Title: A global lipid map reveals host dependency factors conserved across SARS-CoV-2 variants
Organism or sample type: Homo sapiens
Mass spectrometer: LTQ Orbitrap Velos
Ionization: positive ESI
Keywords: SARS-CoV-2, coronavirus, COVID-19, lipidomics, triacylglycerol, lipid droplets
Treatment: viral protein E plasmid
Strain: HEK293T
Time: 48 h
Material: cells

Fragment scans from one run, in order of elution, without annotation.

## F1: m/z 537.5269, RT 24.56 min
vs 60-100%: [281.227]
s 25-60%: [225.111, 263.236, 297.253]
m 5-25%: [99.054, 113.118, 127.055, 141.106, 155.052, 169.162, 183.112, 239.162, 299.342, 519.772]

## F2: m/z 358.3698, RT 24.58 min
vs 60-100%: [340.286, 358.374]
s 25-60%: [266.248, 341.375]
m 5-25%: [86.049, 88.119, 284.209, 297.935, 316.300]
w 0-5%: [313.319]

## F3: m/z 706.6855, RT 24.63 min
vs 60-100%: [184.074]
m 5-25%: [356.356, 492.256, 580.372]
w 0-5%: [104.995, 154.813, 231.819, 415.118, 493.403, 506.356, 535.841, 585.643]

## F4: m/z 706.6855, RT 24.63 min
vs 60-100%: [580.404, 675.684, 706.680]
s 25-60%: [184.060, 630.724, 648.756, 688.629]
m 5-25%: [357.431, 456.324, 532.434, 565.391, 579.516, 591.849, 646.668]

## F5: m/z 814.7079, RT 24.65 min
vs 60-100%: [184.074]
m 5-25%: [185.079, 264.269, 265.274, 266.278]
w 0-5%: [253.274]

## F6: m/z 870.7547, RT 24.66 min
vs 60-100%: [794.641]
s 25-60%: [812.629]
m 5-25%: [184.039, 632.607, 650.697, 811.720, 870.750]

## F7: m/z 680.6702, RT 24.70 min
vs 60-100%: [604.678, 662.643]
s 25-60%: [622.593, 663.595]
m 5-25%: [331.901, 369.353, 592.525, 613.640, 620.720, 623.945, 624.578, 644.723]
w 0-5%: [364.237, 566.520]

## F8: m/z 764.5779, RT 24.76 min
vs 60-100%: [102.128]
s 25-60%: [184.075, 746.544]
m 5-25%: [122.057, 125.921, 185.078, 225.029, 227.108, 288.970, 318.012, 617.717, 623.507, 639.445]

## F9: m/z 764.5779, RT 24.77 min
vs 60-100%: [746.617]
s 25-60%: [745.619]
m 5-25%: [579.602, 623.552, 640.739, 644.751, 662.727, 663.481, 704.668, 705.675, 706.746, 721.556, 747.507, 748.568]

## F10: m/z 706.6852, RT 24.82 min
vs 60-100%: [184.074]

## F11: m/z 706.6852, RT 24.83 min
vs 60-100%: [675.630]
s 25-60%: [184.149, 580.423, 688.621]
m 5-25%: [453.295, 565.659, 576.702, 579.438, 630.629, 634.625, 646.723, 647.582, 676.499, 689.559]

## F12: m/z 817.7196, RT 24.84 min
vs 60-100%: [184.018]
m 5-25%: [185.008, 676.749, 693.713, 799.782]

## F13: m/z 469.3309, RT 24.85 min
vs 60-100%: [329.158]
m 5-25%: [387.163, 411.288, 451.337]

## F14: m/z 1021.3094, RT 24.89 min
vs 60-100%: [711.526, 961.557, 962.710]
s 25-60%: [431.233, 709.332, 710.542, 712.533, 738.610, 838.580, 936.713, 989.026, 1002.955, 1003.927]
m 5-25%: [837.766]

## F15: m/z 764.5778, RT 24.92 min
vs 60-100%: [746.638]
s 25-60%: [623.721, 745.646]
m 5-25%: [184.170, 579.694, 622.739, 640.730, 663.392, 704.607, 706.771, 721.483, 729.708, 747.800, 748.657]

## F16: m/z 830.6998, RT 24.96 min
vs 60-100%: [183.985]
m 5-25%: [184.992, 787.570]

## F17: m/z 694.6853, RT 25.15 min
vs 60-100%: [338.399, 676.746]
m 5-25%: [340.816, 357.942, 365.365, 381.671, 384.849, 427.370, 570.764, 612.058, 634.597, 636.495, 663.416, 677.672]

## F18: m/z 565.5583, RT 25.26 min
vs 60-100%: [291.304, 297.298, 309.307]
s 25-60%: [127.155, 141.065, 155.166, 169.152, 183.140, 239.211, 253.156, 281.287]
m 5-25%: [123.138, 197.146, 211.260]

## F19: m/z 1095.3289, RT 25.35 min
vs 60-100%: [1037.005, 1037.850]
s 25-60%: [491.297, 492.344, 724.672, 785.568, 1034.948, 1035.815, 1063.798, 1078.017]
m 5-25%: [340.283, 723.521, 1012.607, 1049.631]

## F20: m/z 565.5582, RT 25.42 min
vs 60-100%: [309.206]
s 25-60%: [169.133, 281.335, 291.239, 297.230]
m 5-25%: [127.057, 141.151, 155.112, 183.149, 197.203, 239.182, 253.305, 547.505, 565.564]

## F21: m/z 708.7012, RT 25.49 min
vs 60-100%: [632.744, 650.559, 690.538]
s 25-60%: [675.631, 676.673]
m 5-25%: [183.981, 185.163, 358.301, 453.073, 634.616, 647.464, 648.780, 651.331, 673.496]

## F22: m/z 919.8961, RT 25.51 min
vs 60-100%: [369.350, 605.602]
m 5-25%: [268.302, 338.308, 919.897]
w 0-5%: [606.605]

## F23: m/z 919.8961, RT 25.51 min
vs 60-100%: [605.552, 606.177]
m 5-25%: [268.311, 901.844]

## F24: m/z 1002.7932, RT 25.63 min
vs 60-100%: [983.835, 984.797]
s 25-60%: [605.710, 606.621, 657.818, 738.577, 764.555, 920.818, 985.750]
m 5-25%: [504.592, 766.645, 819.791, 870.678, 934.852]

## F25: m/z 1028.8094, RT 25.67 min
vs 60-100%: [764.572]
s 25-60%: [504.414, 746.601, 968.760, 969.867, 999.067]
m 5-25%: [792.853, 845.907, 888.772, 910.763, 946.633, 970.764, 996.897, 1010.941]

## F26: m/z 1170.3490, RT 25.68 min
vs 60-100%: [1030.704, 1153.144, 1153.817]
s 25-60%: [520.365, 521.272, 817.561, 888.232, 1025.047, 1026.850, 1050.687, 1052.025, 1052.741, 1111.730, 1112.510]

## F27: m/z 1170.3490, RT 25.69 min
vs 60-100%: [1051.896, 1052.838, 1152.409]
s 25-60%: [1001.259, 1024.852, 1025.739, 1033.279, 1050.906, 1101.930, 1111.100, 1153.384]
m 5-25%: [605.677, 832.747, 1086.210]

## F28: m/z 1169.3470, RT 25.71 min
vs 60-100%: [1025.000, 1051.873]
s 25-60%: [832.505, 874.767, 887.632, 1025.830, 1050.937, 1052.790, 1086.430, 1108.964, 1110.032, 1151.511, 1152.246, 1152.933]

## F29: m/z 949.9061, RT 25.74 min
vs 60-100%: [399.361, 605.602]
m 5-25%: [268.302, 338.308]

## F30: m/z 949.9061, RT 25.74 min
vs 60-100%: [399.659, 605.659]
s 25-60%: [606.306]

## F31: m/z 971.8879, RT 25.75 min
vs 60-100%: [940.101]
s 25-60%: [941.001]

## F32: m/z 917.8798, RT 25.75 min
vs 60-100%: [367.334]
s 25-60%: [605.602, 917.881]
m 5-25%: [268.301, 338.307]

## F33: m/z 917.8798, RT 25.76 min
vs 60-100%: [605.861]
m 5-25%: [899.828]

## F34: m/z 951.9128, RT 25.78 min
vs 60-100%: [399.361, 400.364, 606.605, 607.608]
s 25-60%: [401.367]
m 5-25%: [268.301, 269.305, 338.307, 339.311, 340.313, 605.602, 951.915]

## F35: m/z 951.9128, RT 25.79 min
vs 60-100%: [400.383, 606.645, 607.614]
s 25-60%: [399.405, 401.355, 605.670]

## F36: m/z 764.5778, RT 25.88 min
vs 60-100%: [746.556]
s 25-60%: [497.485, 745.575]
m 5-25%: [495.506, 499.367, 623.621, 663.512, 704.621, 706.575, 721.590, 747.542, 748.444]
w 0-5%: [682.109, 705.467]

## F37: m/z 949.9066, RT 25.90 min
vs 60-100%: [399.361, 605.602]
m 5-25%: [146.983, 268.301, 338.307, 766.681]

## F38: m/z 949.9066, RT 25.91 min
vs 60-100%: [605.851]
m 5-25%: [890.687]

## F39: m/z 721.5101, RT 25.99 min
vs 60-100%: [184.024, 397.278, 703.736]
s 25-60%: [185.151, 465.394, 595.320, 623.569, 660.622, 661.627, 663.733, 702.874, 704.558]
m 5-25%: [364.362, 597.651]

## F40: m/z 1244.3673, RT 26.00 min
vs 60-100%: [896.780, 897.852, 1227.002, 1227.867]
s 25-60%: [585.629, 837.718, 922.668, 989.386, 1104.148, 1162.856, 1185.021, 1202.349]
m 5-25%: [618.568, 1187.107]

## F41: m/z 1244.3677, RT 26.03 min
vs 60-100%: [1227.011]
s 25-60%: [1175.830, 1226.039]
m 5-25%: [923.866, 999.872, 1100.056, 1124.632, 1161.319, 1161.941, 1162.611, 1185.903, 1209.798, 1224.926, 1227.855]

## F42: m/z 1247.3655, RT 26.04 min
vs 60-100%: [1229.052]
s 25-60%: [587.613, 899.969, 922.658, 1054.664, 1134.004, 1162.074, 1164.537, 1201.145, 1203.664, 1230.836]
m 5-25%: [897.932, 983.316, 1162.838]

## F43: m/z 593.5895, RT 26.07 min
vs 60-100%: [281.145, 309.280]
s 25-60%: [141.042, 155.035, 169.147, 225.144, 263.240, 353.310]
m 5-25%: [127.142, 183.205, 297.323, 310.325, 337.406, 575.541]

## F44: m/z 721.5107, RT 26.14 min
vs 60-100%: [184.028, 703.662]
s 25-60%: [397.317, 437.257, 595.376, 639.181, 661.438, 663.478, 702.896]
m 5-25%: [185.103, 364.415, 465.446, 597.357, 653.107]

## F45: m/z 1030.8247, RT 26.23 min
vs 60-100%: [766.556, 948.809]
s 25-60%: [504.412, 962.905, 970.660, 971.777, 1012.989]
m 5-25%: [748.642, 847.796, 972.840, 998.063, 1000.944, 1012.064, 1013.823]

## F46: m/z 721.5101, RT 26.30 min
vs 60-100%: [184.088, 703.635]
s 25-60%: [397.403, 595.373, 663.631, 702.720]
m 5-25%: [338.411, 364.377, 383.446, 435.328, 437.293, 581.646, 597.640, 661.679]

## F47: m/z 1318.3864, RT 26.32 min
vs 60-100%: [1157.887, 1301.153]
s 25-60%: [687.396, 697.496, 699.370, 873.610, 1262.668, 1264.752, 1269.089]
m 5-25%: [836.855, 838.740, 877.488, 1266.491, 1302.054]

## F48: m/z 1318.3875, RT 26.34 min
vs 60-100%: [686.440, 1020.523, 1300.062]
s 25-60%: [673.764, 689.168, 1300.719]
m 5-25%: [664.603, 687.503, 688.499, 1184.106, 1236.148, 1260.479, 1282.397, 1283.113]

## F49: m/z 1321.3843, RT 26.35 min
vs 60-100%: [682.425, 1159.942]
s 25-60%: [521.332, 743.515, 1201.228]
m 5-25%: [683.173, 686.690, 688.380, 709.528, 718.710, 1149.300, 1263.677, 1270.353, 1303.211]

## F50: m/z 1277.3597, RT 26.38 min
vs 60-100%: [340.997, 355.050, 429.114]
s 25-60%: [281.033, 282.058, 355.902, 430.254, 503.069, 504.245, 505.031, 1219.253, 1243.253, 1260.142, 1260.872]

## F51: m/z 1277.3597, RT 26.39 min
vs 60-100%: [355.086, 429.106, 1259.961]
s 25-60%: [281.042, 341.066, 356.108, 430.223, 504.170, 1217.413, 1224.155, 1258.994]
m 5-25%: [342.000, 503.323, 1237.620]

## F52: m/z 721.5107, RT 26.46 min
vs 60-100%: [184.138, 703.665]
s 25-60%: [397.332, 437.243, 479.381, 580.791, 595.387, 623.652, 647.477, 661.487, 663.535, 702.627]
m 5-25%: [385.344, 660.802]

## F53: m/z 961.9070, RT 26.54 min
vs 60-100%: [411.361]
s 25-60%: [605.602]
m 5-25%: [338.308]
w 0-5%: [268.302]

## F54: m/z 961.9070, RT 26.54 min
vs 60-100%: [411.397, 605.605]
m 5-25%: [944.794, 961.905]
w 0-5%: [926.847]

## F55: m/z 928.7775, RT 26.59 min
vs 60-100%: [910.651]
s 25-60%: [911.834]
m 5-25%: [496.672, 617.560, 644.611, 645.728, 672.571, 690.451, 718.654, 745.807, 843.497, 846.506, 868.723, 893.180]

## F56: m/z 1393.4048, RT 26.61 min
vs 60-100%: [521.540, 1344.468, 1376.124]
s 25-60%: [852.155, 1328.043]
m 5-25%: [1147.174, 1333.313, 1349.317, 1358.107]

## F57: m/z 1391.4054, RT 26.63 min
vs 60-100%: [845.847, 1123.109, 1373.043, 1374.108]
s 25-60%: [832.681, 1126.901, 1205.386, 1256.957, 1259.655, 1271.396, 1291.196, 1329.427, 1346.990, 1362.877]

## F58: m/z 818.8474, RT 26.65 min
vs 60-100%: [551.673]
s 25-60%: [552.362]
m 5-25%: [605.609]

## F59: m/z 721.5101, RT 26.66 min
vs 60-100%: [184.112, 663.550, 703.855]
s 25-60%: [338.419, 364.393, 580.502, 623.568, 661.021, 661.676, 702.774]
m 5-25%: [397.263, 581.493, 597.557, 638.914]

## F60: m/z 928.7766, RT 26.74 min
vs 60-100%: [910.700]
s 25-60%: [664.596]
m 5-25%: [496.409, 504.451, 643.487, 644.585, 692.638, 796.837, 846.677, 868.669, 869.590, 870.254, 870.876, 911.821]

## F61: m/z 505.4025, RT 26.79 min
vs 60-100%: [487.515]
s 25-60%: [252.999, 437.143, 445.392, 447.295, 488.288]
m 5-25%: [420.286, 423.070, 424.085, 431.218, 433.478, 469.504, 486.521, 497.117]

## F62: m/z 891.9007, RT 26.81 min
vs 60-100%: [341.355, 605.602]
m 5-25%: [268.302, 338.308]
w 0-5%: [891.904]

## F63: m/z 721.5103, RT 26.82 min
vs 60-100%: [184.063, 663.523, 702.756, 703.679]
s 25-60%: [397.262, 661.619]
m 5-25%: [342.390, 578.219, 581.555, 597.499, 619.557, 638.749, 639.577, 653.023]

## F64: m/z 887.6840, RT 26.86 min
vs 60-100%: [856.834]
s 25-60%: [702.742, 854.774, 855.840]
m 5-25%: [857.825, 871.793]

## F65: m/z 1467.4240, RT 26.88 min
vs 60-100%: [1417.217]
s 25-60%: [500.567, 786.785, 875.511, 902.494, 1185.971, 1213.771, 1233.381, 1404.567, 1406.120, 1421.712, 1423.342, 1449.155, 1450.312]

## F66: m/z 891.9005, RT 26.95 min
vs 60-100%: [341.354, 605.601]
m 5-25%: [268.301, 338.308, 606.605]

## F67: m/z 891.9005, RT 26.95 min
vs 60-100%: [605.654]
s 25-60%: [606.304]
m 5-25%: [268.296]

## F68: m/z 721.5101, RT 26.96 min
vs 60-100%: [184.119, 703.702]
s 25-60%: [397.342, 581.513, 661.594, 662.702, 663.631, 702.788]
m 5-25%: [185.076, 437.195, 453.441, 597.598, 636.407, 652.420]

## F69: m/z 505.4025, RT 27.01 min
vs 60-100%: [447.251, 487.544]
s 25-60%: [252.966, 423.159, 431.309, 444.994, 488.479]
m 5-25%: [417.385, 419.830, 437.169, 448.205, 461.335, 469.488, 486.676]

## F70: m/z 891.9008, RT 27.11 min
vs 60-100%: [341.355, 605.602]
m 5-25%: [268.302, 338.308, 342.358, 606.605]

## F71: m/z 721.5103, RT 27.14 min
vs 60-100%: [184.019, 639.327, 661.170, 702.751, 703.538]
s 25-60%: [185.010, 383.386, 437.283, 597.551, 663.231, 685.811]
m 5-25%: [365.244, 537.443, 635.723]

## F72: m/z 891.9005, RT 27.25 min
vs 60-100%: [341.355, 605.602]
m 5-25%: [268.302, 338.308, 342.358, 606.605]

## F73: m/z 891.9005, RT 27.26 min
vs 60-100%: [605.632, 606.272]
m 5-25%: [268.313]

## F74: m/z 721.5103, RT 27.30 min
vs 60-100%: [184.059, 702.695, 703.677]
s 25-60%: [397.378, 533.481, 639.312, 661.530]
m 5-25%: [454.824, 595.487, 597.581, 636.608, 638.302, 663.567, 675.571]

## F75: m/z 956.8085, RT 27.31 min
vs 60-100%: [657.640, 658.517, 718.591]
s 25-60%: [625.834, 672.731, 700.742, 896.900, 897.873, 938.951]
m 5-25%: [504.434, 692.765, 888.779, 914.044, 938.073]

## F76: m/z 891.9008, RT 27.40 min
vs 60-100%: [341.355, 605.602]
m 5-25%: [268.302, 338.308, 342.358, 606.605]

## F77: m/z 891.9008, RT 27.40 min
vs 60-100%: [605.630, 606.263]
m 5-25%: [268.301]

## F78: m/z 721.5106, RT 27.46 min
vs 60-100%: [184.013, 382.389, 660.918, 661.737, 703.793]
s 25-60%: [365.400, 437.464, 652.892, 663.268, 702.790]
m 5-25%: [383.386, 454.425, 597.477, 639.130]

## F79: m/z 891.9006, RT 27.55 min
vs 60-100%: [341.355, 605.602]
m 5-25%: [268.302, 338.308]

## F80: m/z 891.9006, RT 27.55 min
vs 60-100%: [605.615]
s 25-60%: [606.248]
m 5-25%: [268.297]

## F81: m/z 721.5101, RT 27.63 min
vs 60-100%: [184.058, 703.661]
s 25-60%: [365.393, 397.400, 437.403, 639.134, 661.657, 663.466]
m 5-25%: [185.121, 379.328, 597.579, 623.039, 685.500, 702.779]

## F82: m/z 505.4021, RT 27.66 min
vs 60-100%: [487.504]
s 25-60%: [253.001, 445.152, 488.477]
m 5-25%: [323.390, 343.310, 417.396, 421.276, 431.501, 433.304, 437.256, 447.238, 469.689, 496.734]

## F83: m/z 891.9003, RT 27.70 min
vs 60-100%: [341.355, 605.602]
m 5-25%: [268.302, 338.308]

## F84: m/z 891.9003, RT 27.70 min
vs 60-100%: [341.660, 605.697]
s 25-60%: [606.311]

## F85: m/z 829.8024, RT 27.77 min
vs 60-100%: [523.876, 570.808]
s 25-60%: [571.443]
m 5-25%: [569.978, 812.849]

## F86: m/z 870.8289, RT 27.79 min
vs 60-100%: [603.645, 614.851, 851.933, 852.968, 853.709]
s 25-60%: [493.487, 587.617, 597.554, 607.838, 613.711, 810.132, 811.818, 827.057, 840.474]

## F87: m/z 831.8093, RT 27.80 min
vs 60-100%: [571.562, 572.529]
s 25-60%: [570.528]
m 5-25%: [523.475, 524.491, 525.480, 814.819]

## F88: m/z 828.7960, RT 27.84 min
vs 60-100%: [569.603, 571.518]
s 25-60%: [523.525, 545.519, 572.501, 599.554]
m 5-25%: [546.516, 549.531, 568.768, 573.517, 574.521, 577.564, 600.526]

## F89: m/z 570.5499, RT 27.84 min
vs 60-100%: [225.205]
s 25-60%: [299.308, 328.400]
m 5-25%: [121.102, 123.108, 125.141, 135.124, 137.125, 149.096, 151.183, 153.164, 172.222, 207.185, 496.596]

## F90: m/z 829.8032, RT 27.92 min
vs 60-100%: [571.589]
s 25-60%: [570.619]
m 5-25%: [523.520, 524.522, 572.482, 573.508]
w 0-5%: [574.526, 813.897]

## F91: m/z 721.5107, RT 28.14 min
vs 60-100%: [351.294]
s 25-60%: [184.121, 352.318, 663.358, 703.774]
m 5-25%: [185.079, 353.350, 397.484, 620.622, 639.460, 661.489, 679.355, 702.757, 704.575]
